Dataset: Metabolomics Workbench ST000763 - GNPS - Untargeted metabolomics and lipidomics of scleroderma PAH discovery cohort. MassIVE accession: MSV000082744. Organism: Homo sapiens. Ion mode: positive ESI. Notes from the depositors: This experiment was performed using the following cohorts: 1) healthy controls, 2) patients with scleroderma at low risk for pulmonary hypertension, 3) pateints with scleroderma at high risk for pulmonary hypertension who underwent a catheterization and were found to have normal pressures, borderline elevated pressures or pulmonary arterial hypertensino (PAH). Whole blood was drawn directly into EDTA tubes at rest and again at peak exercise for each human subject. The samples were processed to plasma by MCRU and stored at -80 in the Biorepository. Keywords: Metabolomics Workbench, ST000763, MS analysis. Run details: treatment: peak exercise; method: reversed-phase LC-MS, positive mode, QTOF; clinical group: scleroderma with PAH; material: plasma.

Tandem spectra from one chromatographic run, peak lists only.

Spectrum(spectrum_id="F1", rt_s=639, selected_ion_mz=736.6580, mz=np.array([736.659, 719.586, 701.570, 683.557, 671.572, 433.270, 431.285, 370.347, 333.164, 179.001, 116.144, 88.113, 88.077, 70.067]), rel=np.array([100, 1, 7, 1, 1, 1, 3, 1, 1, 1, 3, 13, 34, 1]))

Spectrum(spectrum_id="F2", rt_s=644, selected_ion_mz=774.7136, mz=np.array([774.707, 772.225, 406.236, 370.351, 369.350, 346.212, 345.208, 184.073, 100.112, 83.087]), rel=np.array([100, 1, 1, 1, 1, 2, 5, 3, 32, 2]))

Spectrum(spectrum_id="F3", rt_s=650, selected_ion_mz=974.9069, mz=np.array([974.905, 971.717, 957.798, 939.698, 873.774, 872.796, 872.762, 871.779, 676.646, 673.621, 602.524, 100.112, 88.113]), rel=np.array([100, 1, 1, 1, 26, 1, 4, 4, 1, 1, 1, 3, 3]))

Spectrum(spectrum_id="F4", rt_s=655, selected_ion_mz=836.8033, mz=np.array([836.799, 819.779, 776.584, 653.597, 591.576, 591.551, 577.515, 565.552, 563.536, 551.499, 549.479, 537.521, 535.501, 184.073]), rel=np.array([52, 9, 2, 2, 2, 2, 16, 9, 100, 6, 2, 46, 3, 3]))

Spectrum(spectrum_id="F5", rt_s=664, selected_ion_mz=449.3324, mz=np.array([389.229, 368.346, 366.192, 362.238, 362.213, 350.355, 350.328, 348.200, 328.999, 196.140, 127.083, 116.148, 102.127, 100.114, 88.114, 59.064]), rel=np.array([4, 13, 8, 7, 41, 12, 12, 12, 4, 6, 12, 5, 9, 11, 42, 100]))

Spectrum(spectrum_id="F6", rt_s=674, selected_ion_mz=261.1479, mz=np.array([242.979, 220.101, 220.048, 219.123, 201.118, 201.069, 201.018, 160.034, 159.996, 159.032, 158.997, 141.047, 141.003, 140.000, 118.973, 99.980, 98.976, 88.114]), rel=np.array([9, 9, 13, 9, 15, 40, 9, 30, 37, 23, 25, 16, 28, 27, 9, 18, 100, 12]))

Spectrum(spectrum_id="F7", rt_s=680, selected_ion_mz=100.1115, mz=np.array([100.114, 83.088, 58.069, 55.058, 53.042]), rel=np.array([70, 75, 1, 100, 4]))

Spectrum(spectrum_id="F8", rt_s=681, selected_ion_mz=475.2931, mz=np.array([475.299, 457.341, 419.233, 415.192, 415.140, 415.012, 414.960, 412.963, 393.294, 392.939, 392.195, 373.138, 370.944, 363.168, 355.135, 307.109, 251.045, 88.115]), rel=np.array([100, 11, 34, 8, 12, 28, 15, 6, 9, 8, 11, 18, 6, 49, 9, 30, 25, 6]))

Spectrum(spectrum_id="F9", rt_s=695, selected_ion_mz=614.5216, mz=np.array([614.513, 597.453, 597.380, 596.399, 579.527, 579.374, 563.343, 551.305, 549.330, 309.083, 309.047, 295.029, 281.014, 266.998, 252.984, 238.968, 100.112, 83.087]), rel=np.array([100, 2, 4, 1, 2, 12, 9, 1, 2, 1, 2, 3, 8, 2, 2, 1, 22, 1]))

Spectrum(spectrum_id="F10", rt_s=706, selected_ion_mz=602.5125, mz=np.array([602.512, 585.458, 537.257, 525.220, 507.160, 88.113, 88.077]), rel=np.array([100, 1, 1, 4, 1, 32, 6]))

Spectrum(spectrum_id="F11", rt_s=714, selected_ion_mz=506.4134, mz=np.array([506.416, 423.238, 116.143, 102.128, 100.110, 88.113, 74.098]), rel=np.array([25, 3, 100, 2, 1, 15, 1]))

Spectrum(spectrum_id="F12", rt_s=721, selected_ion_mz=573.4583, mz=np.array([573.465, 513.204, 513.189, 513.172, 455.216, 453.223, 268.003, 261.109, 183.147, 59.063]), rel=np.array([100, 2, 3, 1, 5, 2, 1, 2, 2, 25]))

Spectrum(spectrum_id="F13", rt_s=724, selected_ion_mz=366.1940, mz=np.array([348.980, 331.952, 331.248, 296.918, 283.177, 282.178, 279.093, 265.123, 263.016, 223.107, 201.044, 139.017, 88.113]), rel=np.array([1, 1, 1, 2, 1, 3, 100, 2, 2, 4, 12, 1, 43]))

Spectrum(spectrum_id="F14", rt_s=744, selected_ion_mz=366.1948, mz=np.array([366.199, 331.954, 331.253, 324.191, 314.929, 306.160, 296.916, 283.173, 282.181, 279.094, 263.017, 223.110, 201.046, 181.062, 88.114, 88.078]), rel=np.array([42, 3, 3, 1, 2, 2, 2, 3, 3, 100, 4, 5, 12, 2, 44, 2]))

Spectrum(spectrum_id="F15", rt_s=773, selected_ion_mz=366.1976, mz=np.array([366.198, 331.951, 331.243, 324.192, 324.163, 305.926, 286.900, 283.174, 282.180, 279.092, 263.019, 223.107, 201.045, 181.060, 127.086, 100.112, 88.113, 88.077]), rel=np.array([33, 1, 2, 3, 1, 1, 1, 1, 3, 100, 2, 4, 12, 2, 1, 2, 46, 1]))

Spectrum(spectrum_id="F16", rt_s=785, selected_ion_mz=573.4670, mz=np.array([573.466, 571.619, 538.219, 529.189, 515.196, 513.233, 513.182, 490.195, 485.213, 484.981, 455.222, 413.268, 316.194, 253.980, 183.185, 183.145, 182.187, 59.063]), rel=np.array([100, 2, 6, 3, 2, 5, 7, 2, 3, 2, 6, 2, 2, 3, 4, 2, 2, 25]))

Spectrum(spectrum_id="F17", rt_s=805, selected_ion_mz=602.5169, mz=np.array([537.251, 525.219, 507.159, 88.113, 88.077]), rel=np.array([2, 7, 2, 100, 23]))

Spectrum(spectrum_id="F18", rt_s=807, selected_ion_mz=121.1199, mz=np.array([121.123, 103.113, 79.077, 61.068, 60.047, 53.006, 51.998]), rel=np.array([34, 10, 6, 100, 3, 3, 1]))

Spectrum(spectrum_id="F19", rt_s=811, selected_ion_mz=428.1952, mz=np.array([428.201, 368.005, 367.982, 367.958, 367.883, 356.872, 345.976, 338.858, 327.073, 323.949, 289.895, 128.952, 116.144, 102.128, 100.113, 88.113, 88.077, 83.085]), rel=np.array([94, 8, 3, 8, 4, 18, 3, 15, 5, 10, 3, 5, 4, 100, 63, 97, 3, 3]))

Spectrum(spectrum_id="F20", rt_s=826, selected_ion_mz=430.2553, mz=np.array([430.250, 384.332, 369.953, 369.934, 345.227, 344.989, 329.000, 325.925, 262.982, 240.970, 239.027, 116.142, 102.128, 100.113, 88.113, 88.075, 83.086]), rel=np.array([100, 4, 7, 9, 4, 11, 2, 13, 2, 5, 3, 2, 62, 26, 59, 3, 1]))

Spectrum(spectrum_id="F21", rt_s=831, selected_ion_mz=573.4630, mz=np.array([573.462, 522.307, 513.180, 513.151, 455.225, 453.175, 437.221, 261.107, 252.988, 59.063]), rel=np.array([100, 2, 2, 1, 4, 4, 1, 1, 1, 24]))

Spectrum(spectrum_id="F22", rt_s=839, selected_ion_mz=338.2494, mz=np.array([321.273, 296.198, 296.163, 296.121, 277.958, 255.144, 254.185, 254.151, 239.143, 237.125, 197.088, 195.072, 167.075, 127.089, 100.113, 88.114, 84.082, 83.087]), rel=np.array([13, 38, 14, 18, 23, 28, 16, 18, 51, 28, 13, 18, 13, 14, 100, 47, 26, 13]))

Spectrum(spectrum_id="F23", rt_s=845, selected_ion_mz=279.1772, mz=np.array([219.089, 219.053, 219.017, 218.937, 205.085, 201.046, 196.143, 173.051, 171.035, 159.032, 158.996, 158.011, 149.023, 121.028, 98.976, 88.113, 57.073, 54.988]), rel=np.array([17, 25, 3, 2, 9, 46, 1, 4, 2, 66, 53, 6, 87, 4, 100, 9, 1, 2]))

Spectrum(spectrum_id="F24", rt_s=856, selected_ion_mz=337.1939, mz=np.array([337.190, 295.208, 295.150, 293.001, 279.094, 276.955, 276.925, 254.981, 254.150, 238.155, 236.138, 232.972, 216.948, 194.094, 128.954, 118.973, 84.083, 59.062]), rel=np.array([100, 9, 13, 10, 24, 16, 12, 12, 41, 15, 11, 9, 23, 11, 16, 11, 13, 12]))

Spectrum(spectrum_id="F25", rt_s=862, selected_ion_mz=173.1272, mz=np.array([173.127, 154.978, 131.964, 131.082, 130.978, 115.087, 113.952, 112.966, 104.999, 104.991, 90.978, 89.036, 88.114, 88.077, 71.942, 69.964, 54.940]), rel=np.array([51, 63, 7, 50, 1, 1, 100, 26, 4, 9, 16, 25, 6, 4, 23, 18, 8]))

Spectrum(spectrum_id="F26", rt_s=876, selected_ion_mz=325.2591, mz=np.array([325.260, 283.170, 266.157, 265.130, 264.995, 242.185, 242.152, 238.155, 224.143, 224.104, 223.109, 222.978, 208.170, 196.144, 181.060, 127.086, 88.114, 84.082]), rel=np.array([75, 5, 7, 7, 11, 14, 6, 20, 5, 5, 22, 5, 6, 7, 6, 9, 100, 7]))

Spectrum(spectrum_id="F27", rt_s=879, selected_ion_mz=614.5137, mz=np.array([614.514, 597.471, 597.443, 597.384, 579.515, 579.373, 563.341, 551.301, 549.323, 309.045, 295.030, 281.013, 266.999, 252.983, 100.113, 83.088]), rel=np.array([100, 2, 1, 3, 2, 10, 7, 1, 2, 2, 2, 7, 3, 2, 22, 1]))

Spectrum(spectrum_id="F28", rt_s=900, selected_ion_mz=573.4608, mz=np.array([573.465, 538.323, 522.302, 513.187, 453.174, 261.105, 253.986, 59.063]), rel=np.array([100, 1, 1, 5, 2, 1, 1, 22]))

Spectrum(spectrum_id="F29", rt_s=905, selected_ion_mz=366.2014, mz=np.array([366.200, 349.255, 331.954, 331.260, 331.242, 324.191, 314.926, 296.919, 283.176, 283.136, 282.178, 279.093, 263.019, 223.107, 201.047, 181.058, 88.113, 88.076]), rel=np.array([36, 1, 1, 2, 1, 3, 1, 1, 2, 1, 2, 100, 3, 5, 14, 2, 47, 2]))

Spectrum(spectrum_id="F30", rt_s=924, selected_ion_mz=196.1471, mz=np.array([196.144, 179.113, 179.090, 154.977, 154.097, 154.063, 141.951, 137.109, 113.951, 112.052, 96.082, 71.943, 69.963, 54.942]), rel=np.array([59, 1, 5, 97, 23, 3, 2, 3, 100, 23, 1, 9, 14, 3]))
